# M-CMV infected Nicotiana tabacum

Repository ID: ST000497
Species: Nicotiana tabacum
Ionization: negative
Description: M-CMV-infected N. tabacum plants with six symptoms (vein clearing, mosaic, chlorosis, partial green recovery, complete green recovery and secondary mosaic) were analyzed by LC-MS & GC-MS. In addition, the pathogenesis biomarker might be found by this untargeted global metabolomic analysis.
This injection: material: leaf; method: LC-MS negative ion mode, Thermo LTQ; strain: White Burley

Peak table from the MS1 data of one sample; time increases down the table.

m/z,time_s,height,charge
916.7,364,1.4e3,-
886.5,364,1.3e3,1
201.2,364,8.7e2,-
654.8,364,4.6e3,1
810.2,364,2.9e3,1
393.3,364,2.8e3,-
609.1,364,2.3e3,-
505.4,364,2.1e3,-
929.1,364,2.1e3,-
754.8,364,2.1e3,-
711.7,364,1.8e3,1
771.7,364,1.5e3,-
195.2,364,8.3e2,-
307.3,364,7.6e2,-
940.6,364,5.7e2,-
801.9,365,3.2e3,-
757.6,365,2.9e3,-
903.8,365,2.5e3,-
967.5,365,2.0e3,-
211.1,365,1.8e3,-
826.8,365,1.5e3,-
415.5,365,1.4e3,-
798.8,365,1.4e3,-
688.6,365,1.3e3,-
716.7,365,2.7e3,-
872.9,365,1.8e3,-
299.3,365,1.5e3,-
223.2,365,1.4e3,-
232.2,365,1.4e3,-
973.8,365,1.3e3,-
462.6,365,1.3e3,-
861.7,365,1.3e3,-
715.8,365,1.3e3,-
611.5,365,1.2e3,-
713.8,365,9.6e2,-
746.6,366,4.5e3,1
881.8,366,3.4e3,-
352.7,366,3.1e3,-
694.8,366,3.1e3,-
904.1,366,3.0e3,-
780.7,366,2.6e3,-
811.7,366,2.3e3,-
226.3,366,1.5e3,-
441.5,366,1.2e3,-
452.6,366,1.2e3,-
583.5,366,1.2e3,-
487.6,366,1.2e3,-
364.6,366,1.1e3,-
551.6,366,9.9e2,-
737.7,366,2.8e3,1
929.8,366,2.4e3,-
134.1,366,2.4e3,-
564.0,366,2.4e3,-
507.2,366,1.7e3,-
623.7,366,1.6e3,-
941.8,366,1.5e3,-
724.9,366,1.5e3,-
485.7,366,1.3e3,-
938.0,366,7.5e2,-
126.1,366,7.2e2,-
693.6,367,4.2e3,-
658.6,367,3.4e3,-
856.4,367,2.8e3,-
587.7,367,9.6e2,-
902.9,367,2.7e3,-
730.8,367,2.3e3,-
810.6,367,2.0e3,-
848.6,367,1.8e3,-
748.8,367,1.7e3,-
756.3,367,1.7e3,-
986.8,367,1.2e3,-
649.7,367,1.0e3,-
367.4,367,4.7e3,1
865.2,367,1.8e3,-
931.4,367,1.8e3,-
657.9,367,1.7e3,-
114.1,367,1.6e3,-
721.7,367,1.4e3,-
905.5,367,1.4e3,-
917.8,367,1.3e3,-
723.9,367,1.2e3,-
670.1,367,1.2e3,-
395.0,367,1.0e3,-
231.1,367,1.0e3,-
837.2,368,5.1e3,-
675.7,368,2.9e3,-
866.3,368,2.5e3,-
733.9,368,2.3e3,-
642.8,368,2.2e3,-
388.5,368,2.0e3,-
923.7,368,1.7e3,-
880.7,368,1.6e3,-
451.6,368,1.5e3,-
607.7,368,1.4e3,-
936.7,368,1.3e3,-
917.1,368,1.2e3,-
703.7,368,1.2e3,-
489.5,368,1.1e3,-
566.7,368,1.0e3,-
678.7,368,8.6e2,-
421.6,368,7.0e2,-
117.9,368,7.0e2,-
308.3,368,6.3e2,-
731.7,368,4.4e3,-
770.7,368,3.1e3,-
862.5,368,1.8e3,-
769.8,368,1.8e3,-
904.9,368,1.6e3,-
550.7,368,1.4e3,-
535.7,368,9.4e2,-
954.0,368,7.3e2,-
901.6,369,5.2e3,-
651.7,369,2.0e3,-
648.8,369,1.8e3,-
88.0,369,1.5e3,-
705.7,369,1.4e3,-
706.7,369,1.4e3,-
627.8,369,1.2e3,-
596.6,369,1.0e3,-
555.6,369,9.0e2,-
435.6,369,7.6e2,-
524.9,369,5.5e2,-
210.2,369,5.4e2,-
910.2,369,5.2e3,1
537.2,369,2.6e3,-
877.7,369,2.2e3,-
506.6,369,1.7e3,-
930.8,369,1.2e3,-
271.4,369,1.1e3,-
496.6,369,8.6e2,-
664.8,370,4.5e3,-
824.5,370,3.4e3,1
716.9,370,2.7e3,-
797.7,370,2.3e3,-
828.2,370,2.2e3,-
478.6,370,2.2e3,-
381.6,370,1.8e3,-
684.9,370,1.4e3,-
679.6,370,1.3e3,-
383.5,370,1.2e3,-
597.7,370,1.0e3,-
174.0,370,8.5e2,-
865.6,370,3.3e3,-
893.5,370,2.6e3,-
896.3,370,2.1e3,-
634.9,370,1.3e3,-
851.7,370,1.3e3,-
609.7,370,1.2e3,-
578.7,370,7.9e2,-
337.5,371,2.3e3,-
936.2,371,1.4e3,1
605.5,371,1.2e3,-
685.6,371,1.1e3,-
931.9,371,9.9e2,-
934.9,371,9.2e2,-
591.7,371,8.3e2,-
316.5,371,8.0e2,-
809.2,371,5.0e3,-
795.5,371,3.2e3,-
735.2,371,1.3e3,-
323.4,371,1.2e3,-
507.5,371,1.2e3,-
465.6,371,1.0e3,-
551.6,371,9.5e2,-
879.5,371,1.7e3,-
916.7,371,1.5e3,-
771.8,371,1.5e3,-
915.6,371,1.4e3,-
553.4,371,1.3e3,-
904.6,371,1.3e3,-
387.4,371,8.9e2,-
355.3,372,2.5e3,-
356.4,372,2.3e3,-
823.4,372,1.9e3,-
407.4,372,1.6e3,-
943.2,372,1.4e3,-
505.5,372,1.3e3,-
626.7,372,1.1e3,-
353.5,372,1.1e3,-
735.7,372,1.1e3,-
452.6,372,9.8e2,-
699.1,372,8.4e2,-
934.0,372,5.8e2,-
197.1,372,5.6e2,-
399.0,372,5.2e3,-
848.1,372,3.3e3,-
669.6,372,2.4e3,-
695.7,372,2.2e3,-
861.4,372,2.0e3,-
772.7,372,1.6e3,-
463.5,372,9.4e2,-
377.5,372,8.9e2,-
483.5,372,6.9e2,-
545.7,372,6.3e2,-
390.4,373,3.7e3,-
367.4,373,3.7e3,-
642.8,373,3.1e3,-
708.8,373,2.6e3,-
349.4,373,2.4e3,-
853.9,373,2.2e3,-
707.7,373,2.0e3,-
656.9,373,1.9e3,-
353.1,373,1.9e3,-
781.8,373,1.5e3,-
886.1,373,1.4e3,-
493.6,373,1.4e3,-
524.4,373,1.1e3,-
712.6,373,1.1e3,-
399.7,373,1.0e3,-
393.3,373,7.5e2,-
918.8,373,7.1e2,-
675.2,373,4.9e3,-
390.2,373,4.7e3,-
888.6,373,3.1e3,-
890.5,373,3.0e3,-
827.7,373,2.7e3,-
381.4,373,2.4e3,-
239.2,373,1.9e3,-
922.6,373,1.7e3,-
611.9,373,1.3e3,-
305.4,373,9.9e2,-
326.5,373,9.2e2,-
684.9,373,9.0e2,-
800.8,373,7.1e2,-
949.7,373,6.3e2,-
244.2,373,5.5e2,-
636.8,374,4.9e3,-
327.4,374,4.1e3,-
871.3,374,3.9e3,-
883.3,374,3.3e3,-
855.8,374,2.7e3,-
391.3,374,2.6e3,-
842.2,374,2.4e3,-
756.6,374,2.0e3,-
867.7,374,1.9e3,-
421.4,374,1.8e3,-
829.5,374,1.7e3,1
971.5,374,1.5e3,-
849.8,374,1.4e3,1
746.3,374,1.3e3,-
431.6,374,1.2e3,-
925.3,374,1.1e3,-
506.5,374,1.1e3,-
715.7,374,9.6e2,-
887.7,374,9.4e2,-
687.8,374,7.5e2,-
857.3,374,4.8e3,-
807.6,374,4.3e3,-
824.8,374,3.2e3,-
864.5,374,3.2e3,-
843.4,374,2.9e3,-
650.7,374,2.4e3,-
801.8,374,2.0e3,-
479.6,374,1.9e3,-
563.9,374,1.7e3,-
339.4,374,1.5e3,-
474.6,374,1.5e3,-
607.2,374,1.4e3,-
781.3,374,1.4e3,-
462.6,374,1.3e3,-
848.6,374,1.2e3,-
550.5,374,1.1e3,-
625.6,374,1.1e3,-
608.8,374,1.1e3,-
455.5,374,7.5e2,-
649.7,374,7.1e2,-
794.1,375,4.0e3,-
902.7,375,3.0e3,-
180.1,375,1.9e3,-
885.6,375,1.6e3,-
799.7,375,1.4e3,-
734.9,375,1.3e3,-
852.3,375,1.3e3,-
223.2,375,1.2e3,-
507.6,375,8.9e2,-
927.6,375,7.7e2,-
456.1,375,7.3e2,-
261.3,375,6.8e2,-
619.6,375,6.6e2,-
977.5,375,6.5e2,-
439.4,375,9.6e2,-
398.7,375,9.0e2,-
862.7,375,8.8e2,-
395.5,375,7.4e2,-
934.4,375,5.4e2,-
242.9,376,2.9e3,-
106.2,376,1.9e3,-
796.5,376,1.4e3,-
906.1,376,9.9e2,-
916.2,376,9.2e2,-
780.7,376,7.4e2,-
172.2,376,1.8e3,-
175.1,376,1.5e3,-
315.5,376,7.8e2,-
233.2,376,7.6e2,-
901.3,377,1.9e3,-
251.2,377,1.0e3,-
839.5,377,9.0e2,-
924.0,377,1.2e3,1
252.7,377,1.1e3,-
202.1,377,5.9e2,-
103.0,377,3.9e3,-
189.1,377,9.9e2,-
188.1,377,9.6e2,-
215.1,377,6.1e2,-
244.1,377,5.7e2,-
367.1,377,5.2e2,-
144.2,378,2.0e3,-
182.1,378,1.9e3,-
191.1,378,1.2e3,-
270.3,378,7.2e2,-
362.6,378,6.4e2,-
258.9,378,6.1e2,1
300.3,378,5.8e2,-
291.2,378,5.2e2,-
164.1,379,5.0e3,-
90.2,379,2.7e3,-
264.4,379,1.1e3,-
296.7,379,1.0e3,-
86.3,379,8.5e2,-
313.3,379,5.8e2,-
998.7,379,5.7e2,-
985.6,379,5.4e2,-
356.8,379,1.9e3,-
484.6,379,1.2e3,-
316.6,379,1.1e3,-
220.2,379,9.5e2,-
433.2,379,7.4e2,-
217.1,379,6.3e2,-
436.8,379,6.0e2,-
203.0,379,5.8e2,-
392.5,379,5.5e2,-
228.9,380,2.9e3,-
314.8,380,9.4e2,-
886.5,380,5.3e2,-
440.7,380,8.9e2,-
267.0,380,8.4e2,-
273.0,380,8.1e2,-
245.0,380,5.7e2,-
507.0,380,5.6e2,-
428.8,380,5.5e2,-
208.1,380,5.4e2,-
250.9,381,2.1e3,-
162.1,381,1.7e3,-
181.0,381,1.4e3,-
264.7,381,1.3e3,-
286.6,381,1.2e3,-
225.0,381,9.3e2,-
378.8,381,7.1e2,-
210.1,381,5.7e2,-
350.7,381,5.3e2,-
111.1,381,1.7e3,-
278.6,381,1.1e3,-
228.2,381,1.0e3,-
221.0,381,9.5e2,-
440.0,381,5.1e2,-
104.1,382,2.0e3,-
344.8,382,5.3e2,-
250.3,382,1.7e3,-
128.1,382,8.2e2,-
311.1,382,5.5e2,-
160.4,383,2.8e3,-
118.1,383,1.2e3,-
386.9,383,6.1e2,-
388.8,383,6.0e2,-
100.1,383,1.9e3,-
315.1,383,1.0e3,-
207.0,384,1.5e3,-
114.1,384,1.2e3,-
212.1,384,1.2e3,-
170.1,384,1.1e3,-
230.0,384,7.1e2,-
302.3,384,5.5e2,-
146.0,384,3.5e3,-
130.1,384,1.2e3,-
198.1,384,8.5e2,-
356.3,384,6.8e2,-
247.0,384,5.6e2,-
267.2,384,5.5e2,-
224.2,384,5.1e2,-
346.9,385,5.2e2,-
206.3,388,7.6e2,-
111.1,389,1.5e3,-
326.9,389,5.7e2,-
192.1,390,7.0e2,-
364.5,391,5.4e2,-
314.9,392,5.9e2,-
193.0,395,9.9e2,-
222.1,395,7.9e2,-
316.8,395,5.3e2,-
236.9,396,9.4e2,-
86.3,403,1.0e3,-
282.3,405,5.1e2,-
96.1,410,6.1e2,-
236.5,414,5.9e2,-
849.1,422,8.0e2,-
86.3,427,8.0e2,-
222.1,428,7.5e2,-
111.2,436,1.3e3,-
96.1,441,6.1e2,-
